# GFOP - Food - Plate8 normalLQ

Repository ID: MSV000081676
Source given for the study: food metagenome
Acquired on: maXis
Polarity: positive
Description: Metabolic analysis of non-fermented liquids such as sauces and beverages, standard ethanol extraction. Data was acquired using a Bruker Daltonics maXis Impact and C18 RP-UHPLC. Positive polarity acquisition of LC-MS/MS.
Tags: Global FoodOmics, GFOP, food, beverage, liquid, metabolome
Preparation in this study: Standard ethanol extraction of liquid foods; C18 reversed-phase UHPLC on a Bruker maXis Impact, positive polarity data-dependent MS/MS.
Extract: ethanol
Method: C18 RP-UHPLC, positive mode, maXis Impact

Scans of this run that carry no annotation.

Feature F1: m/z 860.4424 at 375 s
89.061=5, 133.087=21, 145.069=6, 147.049=26, 148.048=4, 177.114=9, 191.075=9, 281.054=16, 299.065=100, 300.064=25, 301.062=16, 325.081=5, 825.404=4, 860.443=8

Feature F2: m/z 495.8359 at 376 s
87.046=7, 89.060=44, 90.064=7, 97.102=10, 102.070=9, 124.083=10, 131.072=7, 133.088=100, 134.090=9, 177.114=26, 221.139=13, 283.180=12, 299.065=21, 300.066=12, 393.211=8, 437.193=14, 437.240=8, 481.264=12

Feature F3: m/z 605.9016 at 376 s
89.061=57, 102.068=8, 119.086=8, 124.082=7, 133.088=100, 134.090=8, 146.094=15, 147.049=9, 177.114=36, 178.116=7, 221.141=6, 327.208=6, 393.210=6, 481.264=7, 525.292=6, 569.317=15, 603.412=10, 604.369=6

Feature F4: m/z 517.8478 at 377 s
89.061=65, 102.069=25, 124.082=32, 133.087=100, 134.091=9, 144.079=13, 146.095=15, 156.140=11, 166.088=10, 177.114=44, 189.095=9, 225.047=10, 284.263=24, 299.064=33, 393.212=10, 481.258=11, 515.978=14, 516.309=16

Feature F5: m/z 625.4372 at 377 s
477.994=5, 540.010=11, 622.035=100, 623.038=24

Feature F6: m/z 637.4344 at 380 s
80.057=20, 89.061=25, 102.070=54, 117.093=43, 124.083=100, 131.090=14, 133.088=62, 146.096=55, 157.106=20, 168.110=25, 172.111=19, 175.136=25, 177.116=37, 201.132=19, 233.179=16, 634.399=20, 634.902=14, 635.446=45

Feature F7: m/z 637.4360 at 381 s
73.031=14, 80.057=22, 89.062=17, 102.070=65, 117.094=40, 124.083=100, 131.091=14, 133.089=51, 146.097=76, 157.105=18, 168.111=29, 172.111=18, 175.136=29, 177.116=35, 190.124=13, 233.179=18, 634.396=16, 635.445=31

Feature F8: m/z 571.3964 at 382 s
73.031=19, 80.057=20, 87.046=12, 89.062=30, 102.070=81, 117.093=29, 124.083=100, 131.091=16, 133.089=66, 146.096=70, 157.107=14, 168.110=24, 175.136=15, 177.116=35, 190.124=11, 233.180=13, 313.205=12, 568.356=14

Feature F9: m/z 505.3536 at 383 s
73.030=32, 80.057=26, 87.065=12, 89.062=59, 102.070=100, 117.092=29, 124.083=96, 133.088=75, 146.096=78, 168.111=36, 175.136=13, 177.114=31, 190.123=21, 313.203=14, 502.318=20, 502.816=13, 503.314=13, 503.362=54

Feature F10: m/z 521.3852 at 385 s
89.062=11, 124.082=7, 133.087=17, 146.095=6, 147.048=4, 177.114=7, 212.203=100, 213.206=14, 310.189=12, 519.352=17, 521.384=8

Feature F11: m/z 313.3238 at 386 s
268.266=100, 269.269=17, 313.324=10

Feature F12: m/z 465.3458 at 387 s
59.053=5, 81.071=11, 97.066=11, 99.082=39, 115.077=63, 117.092=13, 133.087=5, 157.124=100, 158.126=9, 175.135=4, 215.168=6

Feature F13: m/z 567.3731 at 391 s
89.061=5, 102.069=12, 124.081=15, 133.087=11, 146.094=14, 168.108=8, 177.113=8, 184.171=100, 185.175=12, 190.121=4, 384.209=12, 567.371=13

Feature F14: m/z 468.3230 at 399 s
73.030=51, 81.031=22, 89.059=68, 102.068=38, 109.075=30, 117.090=85, 124.078=24, 131.088=30, 133.084=100, 144.074=29, 175.129=26, 177.110=65, 313.195=36, 371.235=40, 437.225=20, 465.284=49, 465.790=33, 466.276=46

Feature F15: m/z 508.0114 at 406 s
58.045=13, 73.030=29, 80.056=36, 89.061=51, 102.069=100, 117.093=21, 124.082=100, 133.087=84, 146.095=76, 168.108=22, 174.093=20, 177.114=46, 190.124=13, 194.110=14, 313.200=12, 331.214=10, 389.254=21, 447.302=14

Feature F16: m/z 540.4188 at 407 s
73.031=21, 80.056=13, 89.061=20, 99.082=31, 102.069=38, 115.077=30, 117.093=22, 124.082=50, 133.088=32, 146.096=35, 157.124=100, 158.126=11, 175.134=15, 177.114=14, 215.166=15, 225.048=9, 447.300=9, 503.328=9

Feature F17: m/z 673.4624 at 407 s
80.056=19, 89.061=24, 102.069=65, 117.093=58, 124.082=100, 131.091=19, 133.088=49, 145.070=20, 146.096=78, 157.105=23, 168.109=29, 175.136=33, 177.114=33, 225.046=69, 233.178=22, 249.082=18, 251.062=23, 313.204=21

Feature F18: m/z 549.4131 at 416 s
240.233=100, 241.236=18, 310.187=11, 549.413=11

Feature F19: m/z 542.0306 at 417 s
73.030=19, 80.056=26, 87.045=10, 89.060=27, 102.068=79, 117.091=25, 124.081=100, 133.086=59, 146.094=79, 155.094=10, 157.122=11, 168.108=33, 175.133=12, 177.113=35, 190.121=18, 331.207=12, 389.252=24, 447.292=19

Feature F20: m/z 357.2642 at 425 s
296.297=33, 297.299=6, 357.264=100

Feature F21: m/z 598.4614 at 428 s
80.057=9, 89.061=11, 99.082=29, 102.070=30, 115.077=26, 117.093=31, 124.083=51, 133.088=25, 146.096=46, 157.124=100, 158.129=10, 168.109=26, 175.136=14, 177.115=18, 190.123=14, 215.167=17, 447.299=10, 596.372=10

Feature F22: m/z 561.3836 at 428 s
73.031=15, 80.056=19, 89.061=28, 102.069=61, 117.093=22, 124.083=100, 133.088=62, 146.096=67, 168.109=26, 175.135=17, 177.115=31, 190.123=14, 240.236=11, 285.014=11, 313.204=11, 389.257=17, 447.300=25, 505.342=12

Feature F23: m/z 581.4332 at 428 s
80.057=20, 89.062=24, 99.082=17, 102.069=57, 115.078=35, 117.093=41, 124.082=100, 133.088=48, 146.095=90, 157.125=61, 168.110=50, 175.135=22, 177.115=26, 190.122=33, 233.178=13, 389.255=16, 447.300=18, 505.344=16

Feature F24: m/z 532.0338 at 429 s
73.031=28, 80.057=34, 87.046=17, 89.062=48, 102.069=87, 109.078=16, 117.093=24, 124.082=100, 131.090=25, 133.088=88, 146.096=72, 155.095=22, 168.110=23, 177.115=55, 223.129=15, 285.014=23, 389.258=20, 447.299=27

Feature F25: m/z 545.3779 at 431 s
80.057=1, 89.062=1, 102.070=2, 117.094=1, 124.083=3, 131.091=1, 133.090=2, 139.076=1, 146.097=2, 157.161=1, 168.111=1, 175.137=1, 177.116=1, 313.204=1, 389.258=1, 447.303=1, 505.349=1, 545.378=100

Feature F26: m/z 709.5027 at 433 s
80.058=19, 89.063=20, 102.071=65, 117.095=46, 124.084=100, 131.093=19, 133.090=52, 146.098=71, 157.108=23, 168.112=29, 175.138=27, 177.117=38, 186.128=14, 233.182=17, 313.207=18, 389.263=16, 706.466=14, 707.513=25

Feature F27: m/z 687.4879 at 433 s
73.032=11, 80.058=20, 89.063=23, 102.071=58, 109.079=21, 117.095=37, 124.084=100, 131.093=25, 133.090=53, 146.098=69, 153.107=17, 157.107=17, 168.113=31, 175.137=23, 177.118=28, 190.126=19, 233.181=13, 389.264=18

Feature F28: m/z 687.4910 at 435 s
80.058=23, 89.063=24, 102.072=77, 109.079=17, 117.096=63, 124.085=100, 133.091=62, 146.099=90, 157.109=30, 168.114=35, 175.139=41, 177.119=43, 186.131=22, 190.127=22, 233.183=22, 313.210=20, 389.265=26, 447.310=19

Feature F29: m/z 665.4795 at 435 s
80.058=21, 89.063=19, 102.072=70, 109.080=19, 117.095=37, 124.085=100, 131.094=25, 133.091=49, 146.099=82, 157.109=19, 168.113=34, 175.139=26, 177.119=32, 389.267=19, 447.309=16, 662.103=16, 662.441=20, 663.491=35

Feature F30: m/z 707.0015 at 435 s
89.064=23, 102.072=62, 109.080=23, 117.095=69, 124.085=100, 131.094=27, 133.091=73, 146.099=77, 157.109=31, 168.113=36, 175.139=47, 177.118=46, 184.080=35, 233.184=26, 313.211=20, 331.220=18, 389.265=28, 447.308=26

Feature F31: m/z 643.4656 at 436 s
73.032=15, 80.058=22, 89.064=29, 102.072=68, 109.080=19, 117.096=35, 124.086=100, 131.093=25, 133.091=54, 146.100=70, 168.114=28, 175.139=24, 177.119=35, 186.131=14, 190.127=18, 233.184=14, 389.267=18, 447.310=19

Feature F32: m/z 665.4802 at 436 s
89.064=21, 102.072=75, 117.095=55, 124.086=100, 131.094=25, 133.091=69, 146.100=76, 157.109=25, 168.113=41, 175.140=42, 177.119=42, 186.131=24, 233.184=30, 313.211=22, 389.269=27, 447.309=19, 662.441=28, 663.492=60

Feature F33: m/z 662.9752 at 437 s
89.064=26, 102.072=63, 109.080=23, 117.096=57, 124.085=100, 131.094=30, 133.091=65, 146.100=75, 157.110=27, 168.113=40, 175.139=47, 177.119=40, 186.130=22, 233.183=26, 313.210=21, 389.268=29, 447.310=20, 661.434=41

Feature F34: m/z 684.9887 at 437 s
89.064=39, 102.072=55, 117.095=72, 124.086=100, 129.132=20, 131.094=34, 133.091=73, 146.100=59, 157.110=35, 168.114=24, 173.161=21, 175.140=37, 177.119=60, 217.189=21, 233.184=28, 313.211=24, 331.221=23, 389.266=25

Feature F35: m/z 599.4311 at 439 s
80.058=23, 89.063=28, 102.071=72, 109.079=19, 117.094=41, 124.084=100, 131.092=23, 133.089=55, 146.098=81, 157.107=15, 168.112=33, 173.122=13, 175.138=22, 177.118=38, 190.126=20, 389.262=20, 447.305=23, 505.349=19

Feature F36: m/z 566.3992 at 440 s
73.032=21, 80.057=24, 89.063=40, 102.071=68, 109.079=13, 117.094=25, 124.084=100, 131.092=14, 133.089=66, 146.098=70, 157.107=14, 168.112=33, 175.138=19, 177.117=40, 190.125=15, 389.262=27, 447.305=25, 505.353=22

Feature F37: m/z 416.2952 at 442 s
59.051=14, 79.064=26, 87.043=62, 88.044=9, 99.078=52, 101.055=11, 108.083=31, 115.071=21, 117.088=32, 157.119=19, 175.124=20, 337.197=8, 416.295=100

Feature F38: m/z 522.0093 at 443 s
73.027=28, 80.053=26, 89.058=32, 102.065=77, 109.073=15, 117.087=28, 124.077=100, 131.084=14, 133.082=82, 146.090=62, 168.101=16, 177.108=51, 194.102=20, 221.132=14, 223.121=20, 389.240=30, 447.283=36, 505.321=24

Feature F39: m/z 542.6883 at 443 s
80.054=20, 89.058=27, 102.065=69, 109.073=20, 117.089=40, 124.078=100, 133.082=57, 146.090=86, 168.102=41, 175.129=19, 177.108=42, 190.116=17, 313.190=22, 331.198=17, 389.241=29, 447.281=39, 505.320=28, 540.342=15

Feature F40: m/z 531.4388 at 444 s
236.160=10, 296.286=100, 297.289=21, 531.440=12

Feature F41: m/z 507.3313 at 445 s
73.027=42, 80.052=28, 89.058=57, 102.064=74, 117.087=30, 124.077=94, 133.082=100, 146.089=47, 155.088=24, 168.102=22, 175.128=19, 177.106=46, 194.100=20, 223.120=28, 252.141=28, 389.238=29, 447.280=37, 505.320=25

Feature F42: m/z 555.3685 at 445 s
89.058=100, 102.064=36, 117.087=55, 124.077=52, 129.124=29, 131.086=29, 131.103=29, 133.082=62, 146.088=39, 173.149=90, 175.127=40, 177.108=47, 231.188=70, 331.198=30, 389.237=41, 447.281=33, 505.320=30, 552.337=47

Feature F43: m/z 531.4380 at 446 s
236.160=10, 296.285=100, 297.289=21, 531.438=11

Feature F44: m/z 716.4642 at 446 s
80.053=20, 89.058=31, 102.064=56, 109.072=16, 117.087=43, 124.077=100, 131.083=24, 133.081=85, 146.089=72, 153.097=19, 157.098=22, 168.101=26, 175.127=32, 177.106=42, 186.116=15, 190.113=14, 233.169=17, 389.239=18

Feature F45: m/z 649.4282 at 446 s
80.052=2, 89.058=2, 102.064=6, 117.087=2, 124.077=9, 133.082=5, 146.089=10, 153.096=2, 168.102=6, 175.128=1, 177.106=4, 190.114=5, 212.124=1, 221.130=2, 389.237=2, 447.278=2, 647.421=4, 649.428=100

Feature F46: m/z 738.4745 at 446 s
89.057=28, 102.064=62, 117.087=68, 124.076=100, 131.084=24, 133.082=59, 146.089=83, 157.098=42, 168.102=35, 175.127=47, 177.107=37, 186.117=28, 233.166=30, 313.188=25, 331.198=23, 389.239=38, 447.278=24, 735.495=37

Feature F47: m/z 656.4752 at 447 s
89.058=20, 99.078=28, 102.065=32, 115.072=24, 117.088=22, 124.077=60, 133.081=42, 146.089=43, 157.117=100, 158.120=11, 168.100=20, 175.126=19, 177.107=22, 190.115=13, 215.157=15, 447.277=15, 505.320=12, 656.476=14

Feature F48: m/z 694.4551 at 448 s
80.053=16, 89.058=17, 102.065=59, 109.072=17, 117.088=39, 124.077=100, 131.085=30, 133.082=61, 146.089=64, 153.098=17, 168.101=32, 175.128=35, 177.106=32, 186.117=16, 233.167=17, 389.240=21, 447.279=18, 691.474=30

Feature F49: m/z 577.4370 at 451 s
268.261=100, 269.264=19, 310.183=13, 577.437=14

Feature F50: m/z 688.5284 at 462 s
89.061=44, 131.072=4, 133.087=100, 134.091=7, 177.114=48, 178.118=4, 221.141=10, 265.167=5, 459.286=5, 503.312=50, 504.315=12, 688.528=21

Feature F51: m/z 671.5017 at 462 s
89.061=46, 133.087=100, 134.091=7, 177.114=39, 221.141=8, 355.229=7, 459.285=6, 503.312=15

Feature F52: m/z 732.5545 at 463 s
89.061=33, 102.069=4, 117.092=8, 124.082=6, 131.072=5, 133.088=100, 134.091=6, 146.095=5, 157.105=5, 175.134=5, 177.114=50, 184.076=9, 221.139=12, 265.165=4, 503.314=5, 547.338=36, 548.339=10, 732.556=21

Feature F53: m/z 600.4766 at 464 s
89.062=46, 124.083=6, 133.088=100, 134.091=8, 146.096=4, 177.115=45, 178.118=4, 221.141=10, 327.205=4, 371.233=6, 415.259=54, 416.262=12, 600.477=9

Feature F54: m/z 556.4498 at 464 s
89.062=43, 133.088=100, 134.091=7, 177.114=42, 178.118=4, 221.141=7, 283.178=6, 327.205=7, 371.233=57, 372.236=11

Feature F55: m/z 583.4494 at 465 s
80.057=8, 89.061=50, 102.069=18, 117.093=7, 124.082=31, 133.088=100, 134.092=6, 146.096=30, 168.109=14, 177.115=35, 190.123=11, 221.142=8, 371.233=12, 415.261=14, 447.298=5, 505.342=6, 580.703=6, 581.040=5

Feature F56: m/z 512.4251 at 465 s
89.062=55, 133.088=100, 134.091=8, 177.115=34, 221.143=5, 239.153=7, 283.180=8, 327.207=53, 328.210=9

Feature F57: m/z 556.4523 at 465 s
89.062=45, 102.069=7, 124.083=9, 133.088=100, 134.092=8, 146.097=6, 177.115=40, 221.142=7, 283.181=5, 322.316=6, 327.207=8, 371.234=49, 372.237=10

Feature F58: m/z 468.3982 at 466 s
89.062=57, 133.088=100, 134.091=7, 177.115=37, 195.125=9, 239.153=10, 283.180=68, 284.184=8

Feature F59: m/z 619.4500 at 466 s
476.002=1, 477.998=1, 540.015=3, 558.026=1, 619.450=100

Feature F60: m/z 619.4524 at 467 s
393.979=1, 455.998=1, 476.004=1, 478.000=1, 540.018=3, 558.028=1, 619.452=100

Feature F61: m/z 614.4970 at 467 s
71.088=7, 89.062=59, 113.135=19, 117.093=15, 131.109=16, 133.089=23, 157.162=46, 173.158=8, 175.137=8, 177.116=50, 201.189=100, 202.193=12, 235.160=10, 245.216=21, 289.243=11, 347.287=13, 612.065=7, 614.496=12

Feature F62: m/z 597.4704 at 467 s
71.088=19, 87.046=9, 89.062=100, 102.070=13, 113.135=21, 117.094=22, 124.083=21, 131.110=17, 133.089=33, 146.097=16, 147.050=9, 157.162=40, 168.110=9, 175.137=10, 177.116=65, 201.189=61, 245.214=10, 595.388=9

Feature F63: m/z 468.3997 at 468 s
80.058=6, 89.062=62, 102.070=12, 117.092=6, 124.085=8, 133.089=100, 134.087=5, 177.116=55, 195.125=6, 201.191=6, 221.144=7, 223.131=14, 283.182=42, 284.188=7, 289.166=14, 333.197=17, 375.212=8, 419.240=6

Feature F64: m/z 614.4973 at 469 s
71.088=11, 89.062=74, 113.135=16, 117.094=20, 124.084=9, 129.093=9, 131.092=10, 131.110=19, 133.089=45, 157.162=54, 175.135=10, 177.116=61, 201.189=100, 202.192=15, 235.159=15, 245.217=19, 347.286=17, 614.499=13

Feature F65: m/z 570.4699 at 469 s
71.088=14, 89.062=30, 113.135=31, 117.094=24, 133.089=27, 135.105=8, 157.162=100, 158.166=13, 175.136=18, 187.173=10, 191.132=14, 201.189=25, 245.216=84, 246.219=14, 303.260=20, 568.037=16, 568.369=19, 568.706=9

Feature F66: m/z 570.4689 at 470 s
71.088=15, 89.062=28, 113.135=32, 117.093=14, 129.130=5, 133.088=19, 135.104=6, 157.162=100, 158.166=12, 175.136=15, 187.173=12, 191.131=12, 201.189=23, 245.216=74, 246.220=12, 303.259=16, 568.033=8, 568.371=8

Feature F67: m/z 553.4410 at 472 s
71.088=49, 85.103=24, 87.047=15, 89.062=70, 102.069=16, 103.078=13, 113.134=43, 117.093=32, 124.082=16, 129.130=16, 133.088=46, 146.095=13, 157.161=100, 177.115=17, 187.173=13, 201.188=16, 245.216=40, 551.352=13

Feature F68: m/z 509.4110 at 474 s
71.088=16, 87.046=17, 89.062=100, 102.070=10, 113.134=9, 124.082=16, 129.094=8, 131.109=19, 133.087=14, 146.094=10, 147.103=20, 157.161=18, 177.113=9, 201.187=34, 259.230=28, 299.065=8, 447.295=9, 507.319=8

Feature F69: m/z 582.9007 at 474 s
80.056=9, 87.046=7, 89.061=46, 102.069=16, 117.092=7, 124.083=19, 131.072=5, 133.088=100, 134.092=7, 144.079=33, 146.095=8, 155.101=12, 166.092=22, 177.114=46, 188.107=15, 199.128=5, 221.141=15, 569.323=8

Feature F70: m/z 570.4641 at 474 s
80.055=8, 87.046=11, 87.063=8, 89.062=52, 102.069=19, 117.092=11, 124.082=21, 133.087=100, 146.095=14, 155.101=13, 157.162=10, 173.120=8, 177.115=51, 221.141=10, 541.351=20, 541.855=13, 549.336=11, 549.837=9

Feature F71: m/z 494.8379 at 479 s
80.055=13, 89.059=83, 102.067=14, 117.089=11, 124.080=22, 133.085=100, 144.075=27, 147.043=12, 177.111=49, 203.111=20, 218.099=17, 285.006=12, 331.207=12, 381.193=18, 403.206=32, 403.713=15, 481.256=23, 492.971=19

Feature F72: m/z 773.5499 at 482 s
87.044=4, 89.059=42, 131.068=5, 133.084=100, 134.087=7, 175.093=5, 177.109=46, 178.113=4, 221.134=10, 265.160=4, 406.252=9, 547.322=5, 591.349=17, 592.352=6

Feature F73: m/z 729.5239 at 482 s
89.059=42, 131.068=5, 133.084=100, 134.087=7, 175.094=4, 177.109=42, 178.112=4, 221.135=8, 384.239=6, 547.323=18, 548.327=5

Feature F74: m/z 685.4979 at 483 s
89.059=48, 133.083=100, 134.087=8, 177.109=40, 221.134=8, 362.226=5, 503.298=17, 504.300=4
